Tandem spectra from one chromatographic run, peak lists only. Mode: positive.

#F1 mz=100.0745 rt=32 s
82.061=26
87.997=50
98.009=103
100.075=1000

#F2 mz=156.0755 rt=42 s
101.984=92
111.983=46
131.970=58
140.069=96
144.046=104
156.076=1000

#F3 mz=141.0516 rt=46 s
79.016=440
88.022=1000
97.027=101
97.991=65
117.936=108
119.082=90
138.043=101
141.052=54

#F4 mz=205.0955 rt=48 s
90.948=52
102.018=46
109.100=45
118.062=141
132.079=132
143.074=43
146.061=289
159.086=41
161.112=76
170.062=46
171.088=50
188.070=1000
189.072=74
205.097=146

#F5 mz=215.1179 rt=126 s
97.071=108
128.985=64
150.966=232
156.070=108
158.090=143
170.082=128
173.067=113
186.978=103
187.125=84
196.081=148
215.119=1000

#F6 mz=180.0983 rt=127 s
84.956=42
97.995=79
111.970=61
114.094=87
134.958=55
146.974=53
157.970=77
162.997=47
180.100=1000

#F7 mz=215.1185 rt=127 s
109.075=68
119.047=115
121.026=64
141.060=39
144.055=73
146.061=39
164.904=42
165.092=68
167.074=83
174.077=159
179.003=117
215.118=1000

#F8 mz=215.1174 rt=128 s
117.057=43
134.010=73
134.055=61
146.058=66
149.008=33
158.113=61
161.066=26
173.069=255
174.071=99
189.116=52
197.082=54
215.116=1000

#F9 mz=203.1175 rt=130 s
107.046=52
125.075=118
135.064=83
144.101=93
158.121=73
167.104=93
186.091=125
186.136=76
187.083=339
188.088=59
203.120=1000

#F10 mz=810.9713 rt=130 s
84.041=199
96.043=204
126.054=294
138.055=661
158.044=165
170.084=487
171.085=177
188.091=1000
403.130=154
405.156=230
421.150=386
423.160=199
608.228=815
609.243=162

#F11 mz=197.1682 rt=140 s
86.097=474
87.091=138
93.050=83
112.083=245
136.996=55
150.084=115
153.044=59
154.063=146
171.145=83
178.085=103
193.020=130
197.165=1000

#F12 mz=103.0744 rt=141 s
75.009=54
84.958=54
85.060=72
88.022=144
103.074=1000

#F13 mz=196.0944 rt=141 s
86.096=383
112.071=290
116.003=159
121.064=280
141.099=168
151.072=159
172.967=178
177.163=271
178.049=206
180.106=271
194.108=168
196.097=1000

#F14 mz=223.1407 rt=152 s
108.953=85
137.138=109
141.055=90
148.951=104
157.072=133
169.097=137
174.013=81
201.108=152
202.042=104
205.048=142
205.126=133
210.042=123
211.185=190
223.141=1000

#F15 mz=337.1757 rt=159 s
130.083=57
150.044=157
152.061=81
161.014=56
166.085=70
186.024=144
187.030=50
188.021=60
189.007=85
213.009=63
241.009=314
243.020=322
321.993=1000
322.995=88

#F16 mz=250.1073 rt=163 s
107.048=317
116.072=216
120.042=84
135.043=314
135.067=138
152.079=89
153.064=104
187.084=84
204.100=449
205.105=107
209.057=81
213.081=101
222.106=78
250.108=1000

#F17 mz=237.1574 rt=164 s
147.111=39
156.906=44
157.076=104
158.077=96
159.102=91
163.065=57
179.069=62
184.032=60
190.084=78
193.133=138
212.103=57
212.981=55
235.124=49
237.158=1000

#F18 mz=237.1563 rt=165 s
109.102=46
116.985=33
123.061=35
139.113=33
158.078=28
159.154=32
170.108=25
171.100=44
178.085=29
197.103=33
200.082=25
220.093=42
221.127=27
237.156=1000

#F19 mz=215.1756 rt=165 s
86.095=1000
87.098=124
105.032=124
131.119=110
141.056=83
170.152=996
171.154=165
174.104=101
189.067=87
191.072=92
195.148=69
198.151=519
204.023=60

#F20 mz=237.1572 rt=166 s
92.051=85
93.068=92
95.087=135
107.052=110
107.087=78
114.091=85
121.101=138
163.118=89
177.063=78
196.098=103
196.153=103
201.160=92
221.114=78
237.158=1000

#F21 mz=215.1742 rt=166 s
86.095=1000
87.097=205
105.030=117
115.047=58
133.925=52
140.106=81
150.968=91
170.154=770
171.157=107
191.071=117
198.084=55
198.149=471
199.154=81

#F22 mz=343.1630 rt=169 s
122.058=89
157.073=95
180.087=92
186.055=98
189.072=95
215.068=105
220.118=133
280.173=209
309.670=95
313.122=111
315.169=152
321.184=102
327.128=105
343.160=1000

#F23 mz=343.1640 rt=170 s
110.060=144
154.071=115
155.085=144
168.050=128
178.056=148
182.092=123
224.159=115
238.092=136
240.057=123
287.195=119
309.150=132
325.166=128
341.185=173
343.167=1000

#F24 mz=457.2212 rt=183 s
95.049=345
227.181=237
228.182=167
305.187=184
351.192=1000
363.171=201
369.209=214
379.189=212
381.166=187
422.211=203
439.211=320
455.292=173
455.337=373
457.224=747

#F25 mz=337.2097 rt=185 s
105.036=55
126.048=84
130.036=52
178.090=55
195.073=55
215.102=55
224.122=102
229.120=69
238.140=159
253.072=69
266.089=57
320.228=89
335.186=52
337.209=1000

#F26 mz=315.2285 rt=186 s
86.095=1000
149.062=115
156.141=355
162.006=135
170.154=415
184.135=265
198.149=150
212.088=175
214.178=290
243.145=110
248.154=165
255.120=290
255.162=140
282.149=150

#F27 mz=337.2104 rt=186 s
102.087=108
109.102=108
129.091=158
138.092=137
154.082=125
195.096=92
208.133=104
224.113=108
225.044=96
245.099=108
267.117=104
268.129=175
286.000=121
337.211=1000

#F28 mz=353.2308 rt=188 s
102.046=164
121.077=126
133.104=193
173.111=121
185.124=130
186.967=130
197.110=150
207.064=164
241.157=155
265.112=135
266.089=145
292.224=130
336.160=126
353.227=1000

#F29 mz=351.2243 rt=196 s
116.068=138
120.089=120
173.069=133
178.119=133
191.120=116
194.118=133
238.141=493
245.149=116
246.086=116
263.182=151
275.108=120
307.223=164
349.205=182
351.222=1000

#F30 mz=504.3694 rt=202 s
84.079=43
88.040=49
130.086=1000
131.088=53
458.361=61
502.350=55
504.372=520

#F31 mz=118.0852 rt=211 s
117.022=47
118.053=108
118.085=1000

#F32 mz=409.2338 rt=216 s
93.068=82
97.063=58
98.981=92
149.007=65
173.134=85
206.100=71
258.064=78
271.075=68
289.272=85
291.125=75
294.217=71
392.217=85
407.190=122
409.237=1000

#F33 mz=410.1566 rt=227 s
105.068=60
115.053=147
133.045=183
133.063=397
135.059=1000
136.062=93
147.041=64
392.148=98
393.147=75

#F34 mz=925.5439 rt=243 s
229.921=73
247.936=46
437.193=1000
438.197=304
677.968=45
789.993=68
922.008=598
923.014=110

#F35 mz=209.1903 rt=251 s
83.045=105
83.081=178
84.087=121
85.066=166
97.102=158
99.079=109
107.084=397
108.090=101
111.117=206
121.106=170
125.095=105
135.118=336
191.181=996
209.191=1000

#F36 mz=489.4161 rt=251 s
83.083=186
85.103=144
95.082=104
109.104=172
111.119=85
113.130=139
115.111=90
125.094=156
135.118=396
149.133=156
191.178=340
192.183=191
209.189=769
227.199=1000

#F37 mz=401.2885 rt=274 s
81.069=148
88.052=120
115.034=125
157.096=134
166.959=130
169.057=102
170.910=148
171.112=111
218.046=102
219.067=93
240.809=97
298.928=111
383.331=120
401.289=1000

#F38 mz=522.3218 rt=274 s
86.095=124
120.042=233
124.999=90
134.060=96
175.068=90
184.073=468
187.095=83
213.144=90
255.180=93
277.216=121
504.329=121
505.311=101
520.341=375
522.322=1000

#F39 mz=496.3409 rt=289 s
104.105=412
105.112=68
124.998=348
137.098=115
149.097=125
165.089=113
184.073=1000
185.076=99
205.120=82
439.320=86
458.343=143
478.331=158
493.311=79
496.342=681

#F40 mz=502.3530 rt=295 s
82.064=39
95.087=43
105.065=35
109.099=32
110.058=34
119.083=43
129.056=35
147.112=36
167.065=44
177.124=38
178.148=35
198.112=34
374.322=37
502.356=1000

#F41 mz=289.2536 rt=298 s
81.068=103
83.084=114
95.084=234
121.102=136
123.116=212
161.133=195
189.164=117
203.175=139
228.190=100
231.212=109
271.240=323
272.246=390
277.213=106
289.254=1000

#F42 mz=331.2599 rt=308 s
80.020=115
119.085=94
171.986=59
174.097=94
193.153=104
199.102=69
211.156=76
219.205=66
266.035=62
287.688=56
312.284=56
331.263=1000

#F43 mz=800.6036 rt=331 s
147.115=81
199.146=125
229.156=89
307.240=102
325.254=194
353.245=73
392.336=85
436.320=116
464.313=94
482.328=1000
483.332=305
499.325=112
500.338=320
501.337=150

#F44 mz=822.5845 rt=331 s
319.219=43
323.256=146
478.329=853
479.333=286
496.346=51
497.337=73
519.308=42
522.317=1000
523.321=194
541.336=57

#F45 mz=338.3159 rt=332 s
162.133=11
254.277=10
268.299=250
269.305=37
336.305=15
338.316=1000

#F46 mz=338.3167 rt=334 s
254.117=15
268.300=369
269.304=95
336.302=19
338.316=1000

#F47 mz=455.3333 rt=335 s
109.103=37
115.037=139
123.102=25
149.133=20
152.076=30
176.986=25
185.096=27
194.979=25
232.178=18
268.276=23
310.306=23
357.250=21
453.342=30
455.334=1000

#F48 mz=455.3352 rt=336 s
115.035=126
119.088=30
148.020=33
149.104=45
175.147=39
195.122=39
215.174=40
235.191=51
257.193=34
303.143=37
363.281=48
383.341=34
453.290=57
455.335=1000

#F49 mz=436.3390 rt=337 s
115.054=116
146.092=101
153.084=161
179.147=82
295.107=79
313.203=86
333.148=75
335.676=86
350.318=105
360.266=120
373.226=90
400.840=67
433.402=94
436.343=1000

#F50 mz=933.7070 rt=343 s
337.206=178
343.221=151
355.217=1000
356.219=206
373.226=616
374.231=93
635.460=453
636.464=234

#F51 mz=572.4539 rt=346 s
101.070=51
135.073=53
143.112=67
215.129=625
216.129=93
283.213=49
283.259=458
284.268=168
319.208=47
324.069=47
352.267=57
456.217=51
519.740=53
572.456=1000

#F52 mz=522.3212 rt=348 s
87.045=48
93.068=63
436.300=48
438.392=49
478.328=1000
479.334=335
480.337=55
496.343=156
522.328=190

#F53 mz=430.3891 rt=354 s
151.079=51
311.295=930
312.295=194
313.305=39
428.374=43
430.390=1000

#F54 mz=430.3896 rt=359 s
85.028=36
311.295=657
312.299=82
428.375=220
430.390=1000

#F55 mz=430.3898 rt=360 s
85.026=115
311.295=1000
312.297=105
428.377=198
430.391=701

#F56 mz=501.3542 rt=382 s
99.063=78
116.069=1000
117.072=141
125.033=80
149.134=66
168.036=63
221.127=98
236.897=72
255.202=72
301.225=66
456.427=193
467.346=78
499.350=98
501.354=894

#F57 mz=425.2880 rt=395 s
109.094=99
111.073=106
111.116=84
120.091=87
125.129=110
128.069=72
130.061=84
132.082=84
160.094=152
219.029=80
221.152=76
226.160=99
254.075=80
425.289=1000

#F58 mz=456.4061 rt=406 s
81.069=33
84.078=40
85.026=494
123.103=25
318.864=30
339.317=26
372.336=25
397.288=32
397.336=30
398.338=51
399.353=33
413.319=37
418.100=23
456.407=1000

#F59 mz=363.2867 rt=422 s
132.997=8
163.078=6
242.066=6
302.125=6
319.231=10
321.244=8
339.215=6
340.216=5
340.714=7
345.149=5
346.315=10
357.249=8
363.287=1000

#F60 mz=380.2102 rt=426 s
86.099=363
116.980=350
140.982=788
142.998=350
153.021=688
166.997=413
183.029=387
185.008=675
259.113=387
297.138=387
337.163=700
339.184=1000
357.193=387
359.186=413

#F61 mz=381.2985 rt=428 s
185.011=30
189.007=48
191.005=34
205.020=31
236.062=31
283.119=31
309.141=41
337.174=39
339.181=243
340.176=39
341.179=109
357.194=72
358.191=31
381.299=1000

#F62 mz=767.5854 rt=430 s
147.118=111
149.133=69
161.134=80
243.213=70
247.168=90
309.259=215
339.271=118
355.265=272
357.282=1000
358.282=257
373.275=275
374.284=91
729.556=251
730.553=313

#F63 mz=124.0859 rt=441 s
84.043=51
124.085=1000

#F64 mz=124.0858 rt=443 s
97.007=47
124.086=1000

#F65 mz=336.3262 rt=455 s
79.054=41
80.064=32
81.031=61
81.067=66
82.036=47
83.046=29
83.087=44
97.098=37
98.061=59
111.120=35
141.113=32
154.122=44
280.252=30
336.327=1000

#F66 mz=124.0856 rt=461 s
107.058=43
124.084=1000

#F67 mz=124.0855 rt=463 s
98.006=81
124.085=1000

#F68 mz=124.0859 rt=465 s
83.058=59
124.085=1000

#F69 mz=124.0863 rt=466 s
112.043=112
124.087=1000

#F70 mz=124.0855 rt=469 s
83.057=42
107.057=71
124.086=1000

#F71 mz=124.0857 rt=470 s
123.086=120
124.049=48
124.086=1000

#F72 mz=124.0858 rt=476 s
83.060=43
84.045=23
124.086=1000

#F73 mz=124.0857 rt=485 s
123.090=47
124.086=1000

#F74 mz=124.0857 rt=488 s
83.058=67
124.086=1000

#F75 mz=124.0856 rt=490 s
82.062=55
83.061=41
97.930=45
124.085=1000

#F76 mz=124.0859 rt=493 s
83.060=171
84.770=24
124.087=1000

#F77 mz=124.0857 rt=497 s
83.061=41
102.945=49
124.087=1000

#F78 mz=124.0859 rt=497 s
81.064=75
124.086=1000

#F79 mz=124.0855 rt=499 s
83.059=37
124.086=1000

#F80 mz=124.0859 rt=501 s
83.058=58
124.085=1000

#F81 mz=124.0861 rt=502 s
84.041=75
124.086=1000

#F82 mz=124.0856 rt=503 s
123.067=36
123.090=128
124.035=144
124.086=1000

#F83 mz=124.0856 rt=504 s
83.059=45
124.086=1000

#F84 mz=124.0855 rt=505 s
84.044=62
124.085=1000

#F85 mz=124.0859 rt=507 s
107.062=37
124.086=1000

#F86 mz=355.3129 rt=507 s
111.111=24
143.052=31
145.097=30
158.081=152
159.106=31
171.082=30
171.100=32
173.099=32
183.062=25
190.099=25
190.896=23
215.972=33
223.092=22
355.310=1000

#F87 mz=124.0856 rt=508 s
83.057=79
106.064=26
107.058=31
124.085=1000

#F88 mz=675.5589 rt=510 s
135.116=41
175.147=43
215.180=46
283.263=225
284.266=48
339.269=98
357.280=1000
358.283=217

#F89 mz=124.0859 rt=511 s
83.059=38
124.086=1000

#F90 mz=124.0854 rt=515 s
84.022=48
124.084=1000

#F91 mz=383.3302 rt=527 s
81.069=34
97.064=25
107.085=26
135.114=23
171.088=25
186.120=27
187.123=74
247.244=30
248.244=29
366.289=23
381.326=534
383.332=1000

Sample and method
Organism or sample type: Homo sapiens
MS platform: maXis
Study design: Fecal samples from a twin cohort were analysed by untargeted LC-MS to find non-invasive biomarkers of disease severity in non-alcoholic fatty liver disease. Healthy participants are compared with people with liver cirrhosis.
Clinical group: healthy
Method: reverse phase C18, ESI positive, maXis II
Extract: methanol-water (1:1)
Material: feces
Title: twin study
Tags: fecal, NAFLD, twins
